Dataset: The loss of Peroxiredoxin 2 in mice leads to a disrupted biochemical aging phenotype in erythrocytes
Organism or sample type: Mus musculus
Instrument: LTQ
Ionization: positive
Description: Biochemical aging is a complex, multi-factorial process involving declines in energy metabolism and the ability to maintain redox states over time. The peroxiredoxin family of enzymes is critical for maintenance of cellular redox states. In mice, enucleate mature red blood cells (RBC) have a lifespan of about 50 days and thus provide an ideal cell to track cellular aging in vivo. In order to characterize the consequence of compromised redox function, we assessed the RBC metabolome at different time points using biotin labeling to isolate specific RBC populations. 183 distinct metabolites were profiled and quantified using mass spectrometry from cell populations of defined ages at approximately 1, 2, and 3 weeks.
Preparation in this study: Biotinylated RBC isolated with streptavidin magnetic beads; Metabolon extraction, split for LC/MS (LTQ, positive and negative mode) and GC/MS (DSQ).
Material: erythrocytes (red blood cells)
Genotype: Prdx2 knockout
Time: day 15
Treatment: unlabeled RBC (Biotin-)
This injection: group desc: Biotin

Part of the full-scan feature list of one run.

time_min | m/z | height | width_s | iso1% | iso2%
6.02 | 829.3 | 1.2e5 | 4 | - | -
6.07 | 161.0 | 1.3e5 | 8 | - | -
6.08 | 391.0 | 2.3e5 | 18 | - | -
6.09 | 409.0 | 1.1e5 | 2 | - | -
6.10 | 354.2 | 9.3e5 | 21 | - | -
6.10 | 738.2 | 9.4e4 | 3 | 42 | -
6.10 | 174.2 | 8.3e4 | 4 | - | -
6.10 | 328.7 | 7.4e4 | 6 | - | -
6.11 | 830.4 | 1.0e5 | 4 | 38 | -
6.11 | 330.8 | 7.2e4 | 9 | - | -
6.12 | 208.7 | 1.7e5 | 12 | - | -
6.13 | 172.9 | 6.2e5 | 14 | - | -
6.13 | 177.0 | 2.3e5 | 14 | - | -
6.13 | 204.0 | 1.3e5 | 2 | - | -
6.13 | 435.3 | 8.1e4 | 6 | - | -
6.13 | 176.1 | 1.0e5 | 14 | - | -
6.14 | 206.8 | 1.7e5 | 14 | - | -
6.14 | 766.4 | 2.6e5 | 4 | 47 | 16
6.14 | 808.5 | 2.1e5 | 7 | 57 | -
6.15 | 206.1 | 1.4e5 | 2 | - | -
6.15 | 788.4 | 9.0e4 | 4 | - | -
6.16 | 174.9 | 3.7e5 | 13 | - | -
6.16 | 200.8 | 1.3e5 | 18 | - | -
6.18 | 180.2 | 2.1e5 | 9 | - | -
6.19 | 784.4 | 1.1e6 | 6 | 44 | 14
6.19 | 194.8 | 2.6e5 | 10 | - | -
6.20 | 180.8 | 7.5e5 | 9 | - | -
6.21 | 815.5 | 9.1e4 | 7 | 77 | -
6.21 | 198.8 | 3.4e5 | 18 | - | -
6.22 | 148.9 | 3.6e5 | 9 | - | -
6.22 | 207.9 | 8.8e4 | 11 | - | -
6.23 | 204.0 | 8.6e4 | 1 | - | -
6.24 | 852.4 | 1.6e5 | 4 | - | -
6.25 | 806.4 | 2.0e5 | 3 | 52 | -
6.25 | 441.3 | 8.5e4 | 4 | - | -
6.25 | 419.0 | 1.5e6 | 4 | 30 | 7
6.25 | 853.5 | 6.6e5 | 3 | 34 | 13
6.25 | 435.7 | 3.1e5 | 5 | 26 | 6
6.25 | 434.6 | 2.9e5 | 2 | - | -
6.25 | 167.0 | 1.6e5 | 19 | - | -
6.25 | 155.1 | 7.8e4 | 9 | - | -
6.26 | 186.9 | 8.8e4 | 12 | - | -
6.26 | 392.1 | 7.4e4 | 5 | - | -
6.27 | 164.9 | 4.8e5 | 6 | 20 | -
6.27 | 764.3 | 1.5e5 | 3 | 46 | -
6.27 | 810.5 | 8.5e4 | 4 | 66 | -
6.27 | 433.3 | 7.5e4 | 4 | - | -
6.27 | 174.1 | 7.4e4 | 13 | - | -
6.27 | 435.0 | 2.2e5 | 5 | - | -
6.27 | 101.2 | 8.6e4 | 18 | - | -
6.27 | 394.5 | 7.3e4 | 7 | - | -
6.28 | 196.8 | 2.3e5 | 14 | - | -
6.28 | 200.1 | 8.3e4 | 11 | - | -
6.29 | 204.0 | 9.8e4 | 1 | - | -
6.30 | 204.7 | 3.7e5 | 13 | - | -
6.30 | 203.0 | 7.7e4 | 21 | - | -
6.31 | 279.1 | 8.0e4 | 32 | - | -
6.32 | 246.0 | 1.0e5 | 4 | 23 | -
6.33 | 172.1 | 9.5e4 | 5 | - | -
6.33 | 202.0 | 8.5e4 | 14 | - | -
6.36 | 102.2 | 3.7e5 | 27 | 9 | 5
6.36 | 198.0 | 2.0e5 | 11 | - | -
6.36 | 204.1 | 1.2e5 | 6 | - | -
6.36 | 124.2 | 9.7e4 | 25 | - | -
6.36 | 130.2 | 9.3e4 | 4 | - | -
6.36 | 152.1 | 8.6e4 | 36 | - | -
6.37 | 324.3 | 1.5e5 | 11 | - | -
6.37 | 182.0 | 9.0e4 | 33 | - | -
6.37 | 150.1 | 7.9e4 | 24 | - | -
6.37 | 336.8 | 7.7e4 | 4 | - | -
6.37 | 234.1 | 7.2e4 | 34 | - | -
6.37 | 168.1 | 8.4e4 | 34 | - | -
6.38 | 169.1 | 1.1e5 | 49 | - | -
6.42 | 195.8 | 9.4e5 | 16 | - | -
6.42 | 164.0 | 2.0e5 | 21 | - | -
6.42 | 186.1 | 9.9e4 | 20 | - | -
6.42 | 193.9 | 8.6e4 | 17 | - | -
6.43 | 151.1 | 1.5e5 | 34 | - | -
6.44 | 135.1 | 2.4e5 | 20 | - | -
6.58 | 209.8 | 1.6e5 | 26 | - | -
